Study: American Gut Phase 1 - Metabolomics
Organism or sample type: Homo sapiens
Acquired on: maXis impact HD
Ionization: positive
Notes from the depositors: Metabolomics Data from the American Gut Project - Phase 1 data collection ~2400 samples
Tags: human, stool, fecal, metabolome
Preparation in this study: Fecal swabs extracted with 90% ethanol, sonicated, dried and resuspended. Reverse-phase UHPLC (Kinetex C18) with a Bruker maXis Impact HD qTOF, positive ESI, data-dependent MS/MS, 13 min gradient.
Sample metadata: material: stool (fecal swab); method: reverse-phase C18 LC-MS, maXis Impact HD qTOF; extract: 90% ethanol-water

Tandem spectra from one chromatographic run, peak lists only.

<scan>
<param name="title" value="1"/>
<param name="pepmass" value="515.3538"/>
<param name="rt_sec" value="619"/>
<mzs>129.0402 319.2221 325.2019 327.2037 356.2670 447.0067 469.3484 495.4969 512.5073 513.3765 513.4224 513.5140 515.3583</mzs>
<intensities>7 5 7 5 5 3 4 3 10 4 3 3 100</intensities>
</scan>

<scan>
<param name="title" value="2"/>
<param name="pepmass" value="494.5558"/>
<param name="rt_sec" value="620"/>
<mzs>90.9784 98.9823 157.1093 225.1809 261.1767 270.3182 274.8002 325.8054 339.1422 425.1879 433.2617 437.1821 439.8332 468.9962 472.9857 491.3008 492.5493 492.8361</mzs>
<intensities>100 48 30 50 47 31 30 31 36 33 67 34 45 25 31 31 64 33</intensities>
</scan>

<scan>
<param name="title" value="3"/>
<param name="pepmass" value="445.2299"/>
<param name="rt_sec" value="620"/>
<mzs>226.9109 255.1576 283.1517 329.1638 341.1970 357.1905 381.1510 399.2309 400.2332 403.2361 443.3019 443.3282</mzs>
<intensities>19 20 14 16 17 19 20 60 26 15 84 100</intensities>
</scan>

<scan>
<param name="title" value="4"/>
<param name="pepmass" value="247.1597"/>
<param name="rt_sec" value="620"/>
<mzs>107.9645 115.0795 124.0334 124.0867 125.0820 148.0708 149.0872 165.1121 206.1344 219.1249</mzs>
<intensities>9 6 8 100 6 4 7 14 12 6</intensities>
</scan>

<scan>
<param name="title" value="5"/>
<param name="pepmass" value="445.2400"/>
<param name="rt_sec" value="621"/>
<mzs>80.9471 161.0150 249.1799 275.0989 277.9224 304.9773 320.1413 341.1901 344.9938 361.1439 378.0513 388.1931 399.2307 400.1171 443.2943 445.2389</mzs>
<intensities>6 7 6 7 5 4 8 8 6 5 8 6 13 6 22 100</intensities>
</scan>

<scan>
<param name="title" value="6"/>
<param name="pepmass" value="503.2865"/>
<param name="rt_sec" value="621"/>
<mzs>94.0632 183.0630 190.8019 204.9646 319.1274 332.9681 353.2241 437.1991 437.2419 441.2834 457.2751 500.3510 501.1907 501.3345 501.3803 501.7502 503.2836</mzs>
<intensities>4 4 4 5 5 4 6 3 6 4 7 3 6 12 7 4 100</intensities>
</scan>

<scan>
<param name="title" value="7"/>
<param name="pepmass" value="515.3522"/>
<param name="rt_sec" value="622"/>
<mzs>80.9485 124.0840 140.9745 176.9586 283.2639 314.1719 325.9612 333.2008 343.2289 369.2220 512.3913 512.5017 513.3419 515.3572</mzs>
<intensities>4 4 4 4 8 10 3 6 3 5 5 4 3 100</intensities>
</scan>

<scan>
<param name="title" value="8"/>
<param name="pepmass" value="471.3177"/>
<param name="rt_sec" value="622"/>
<mzs>161.1356 216.8971 283.1733 292.2219 401.1387 423.3145 425.2522 467.5271 468.3924 468.4639 468.5164 469.3475 469.4057</mzs>
<intensities>65 68 94 87 61 100 55 81 52 68 58 68 94</intensities>
</scan>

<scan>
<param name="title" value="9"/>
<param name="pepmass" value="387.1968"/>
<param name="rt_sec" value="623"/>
<mzs>218.9180 284.1584 295.1898 316.9788 318.9891 339.3500 341.1897 342.1887 362.1491 384.6973 385.2563 385.2954 387.1963</mzs>
<intensities>3 3 3 3 4 4 6 4 5 3 34 8 100</intensities>
</scan>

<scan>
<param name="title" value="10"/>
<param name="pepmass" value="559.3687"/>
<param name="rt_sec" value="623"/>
<mzs>87.0475 124.0873 126.0764 133.0892 203.1231 305.8215 311.1773 330.2031 407.2634 423.9161 469.3021 490.3098 505.4294 515.3251 519.3834 530.3405 543.4537 556.3312 556.4022 556.4439 557.3789 557.5483</mzs>
<intensities>33 37 32 32 68 29 33 27 48 26 25 33 26 100 27 33 41 36 58 41 77 27</intensities>
</scan>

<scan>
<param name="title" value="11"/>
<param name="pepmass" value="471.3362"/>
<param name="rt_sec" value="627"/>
<mzs>90.9750 141.1609 228.1310 382.1826 400.9982 404.9826 450.2743 468.5256 469.3152 471.3308</mzs>
<intensities>7 8 6 5 6 5 5 6 8 100</intensities>
</scan>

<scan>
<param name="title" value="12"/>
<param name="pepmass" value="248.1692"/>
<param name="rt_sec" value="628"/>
<mzs>124.0858 125.0884 189.1158 190.1157 203.0997 206.1417 207.0455</mzs>
<intensities>100 14 7 3 4 7 2</intensities>
</scan>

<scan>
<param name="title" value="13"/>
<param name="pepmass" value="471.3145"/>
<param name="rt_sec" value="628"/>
<mzs>84.0810 89.0591 90.9754 203.0359 235.8979 237.1477 251.0523 277.1412 283.1788 336.9846 360.0603 378.0168 386.9818 424.3345 425.2900 429.2666 468.4945 469.2412 469.3142 469.3530</mzs>
<intensities>43 37 54 40 35 29 37 30 62 29 25 44 35 30 35 37 27 75 100 35</intensities>
</scan>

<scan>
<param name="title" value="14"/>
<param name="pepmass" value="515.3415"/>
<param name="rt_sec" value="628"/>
<mzs>140.9734 257.2609 266.9253 326.8830 327.1936 434.9765 449.0021 450.0106 450.9316 451.2520 452.1964 473.2616 512.4940 513.1663 513.4880</mzs>
<intensities>64 67 52 64 58 79 91 73 64 97 52 85 70 100 88</intensities>
</scan>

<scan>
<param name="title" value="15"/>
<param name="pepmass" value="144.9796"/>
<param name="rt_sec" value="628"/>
<mzs>121.9352 121.9653 123.9618 131.9612 132.9932 144.9816</mzs>
<intensities>2 100 2 20 3 41</intensities>
</scan>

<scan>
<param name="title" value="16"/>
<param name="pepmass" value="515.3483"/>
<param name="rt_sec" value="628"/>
<mzs>256.2679 287.1447 314.9846 348.9818 403.8917 422.3082 447.0177 448.2580 479.3262 512.2877 512.5070 512.9891 513.3012 513.3434 513.4965 515.3549</mzs>
<intensities>5 4 2 4 2 4 3 3 3 2 3 3 4 4 4 100</intensities>
</scan>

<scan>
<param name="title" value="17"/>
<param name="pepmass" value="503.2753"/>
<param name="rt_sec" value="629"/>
<mzs>137.1100 140.0465 144.0733 199.1689 228.9597 235.0505 411.2826 457.2725 458.2875 461.0027 479.2456 486.8656 501.0553 501.2997 501.3688 503.2820</mzs>
<intensities>8 7 6 8 5 5 11 17 4 6 5 5 12 12 9 100</intensities>
</scan>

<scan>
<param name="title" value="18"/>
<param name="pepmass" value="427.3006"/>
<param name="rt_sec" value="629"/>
<mzs>90.9776 149.0231 162.0480 166.0873 185.0642 190.0081 190.8945 222.9604 224.9713 249.0993 258.9552 259.1355 336.3207 346.9804 360.2231 386.9401 386.9837 403.9268 410.9552 424.4812 425.7206 427.3059</mzs>
<intensities>10 7 4 7 3 5 4 9 6 3 6 4 4 6 5 5 5 5 4 3 7 100</intensities>
</scan>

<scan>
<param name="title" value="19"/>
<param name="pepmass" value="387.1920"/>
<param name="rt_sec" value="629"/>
<mzs>127.9999 158.9674 321.2479 341.1830 342.1981 385.1864 385.2528 385.2922 387.1978</mzs>
<intensities>5 5 5 6 4 4 39 12 100</intensities>
</scan>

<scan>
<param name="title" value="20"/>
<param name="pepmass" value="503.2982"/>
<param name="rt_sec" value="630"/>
<mzs>119.0889 179.1224 184.8924 281.0634 283.2270 301.9829 352.1029 357.1813 365.0107 384.9745 399.2351 411.2791 437.1829 437.2926 457.2745 459.2910 463.9549 499.6740 501.2125 501.4817</mzs>
<intensities>28 31 29 36 23 28 22 37 36 33 49 51 23 28 100 41 26 24 35 24</intensities>
</scan>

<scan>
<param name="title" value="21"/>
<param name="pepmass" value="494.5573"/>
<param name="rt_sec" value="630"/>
<mzs>176.9579 181.0815 270.3093 271.3120 283.2614 289.1686 359.0288 379.2101 435.7494 491.4234 492.4050 492.4384 492.5638</mzs>
<intensities>67 70 79 48 76 100 64 58 94 73 52 52 82</intensities>
</scan>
